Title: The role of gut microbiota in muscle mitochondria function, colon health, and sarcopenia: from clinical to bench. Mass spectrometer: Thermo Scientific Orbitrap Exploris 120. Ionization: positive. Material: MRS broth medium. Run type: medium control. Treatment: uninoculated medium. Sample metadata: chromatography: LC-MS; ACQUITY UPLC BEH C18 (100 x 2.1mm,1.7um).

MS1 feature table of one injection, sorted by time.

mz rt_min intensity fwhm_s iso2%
637.9 0.55 1.7e6 4 -
86.4 0.55 1.1e6 3 -
767.9 0.56 6.4e6 6 -
328.2 0.56 6.3e6 3 -
465.8 0.56 4.2e6 13 -
744.2 0.56 3.4e6 8 -
636.4 0.56 3.4e6 7 -
745.2 0.56 3.0e6 5 -
637.4 0.56 2.5e6 4 -
323.2 0.56 2.2e6 3 -
773.2 0.56 2.2e6 10 -
623.4 0.56 1.6e6 4 -
74.7 0.56 1.4e6 4 -
445.8 0.56 1.3e6 5 -
783.2 0.57 5.5e6 5 -
384.2 0.57 5.0e6 5 -
367.2 0.57 4.9e6 4 -
730.5 0.57 4.3e6 8 -
759.2 0.57 4.0e6 7 -
1157.8 0.57 4.0e6 9 -
758.5 0.57 3.9e6 7 -
659.4 0.57 3.7e6 7 -
659.9 0.57 3.1e6 3 -
774.2 0.57 2.8e6 6 -
658.9 0.57 2.6e6 7 -
759.9 0.57 2.4e6 5 -
750.2 0.57 2.4e6 5 -
155.1 0.57 2.2e6 4 -
731.0 0.57 2.1e6 3 -
787.5 0.57 1.7e6 5 -
657.4 0.57 1.3e6 5 -
802.2 0.57 1.2e6 3 -
682.0 0.58 5.3e6 5 -
372.3 0.58 4.8e6 4 -
645.4 0.58 3.9e6 5 -
658.4 0.58 3.7e6 7 -
182.1 0.58 3.5e6 5 -
77.1 0.58 3.0e6 4 -
1003.2 0.58 2.9e6 3 -
881.0 0.58 2.5e6 13 -
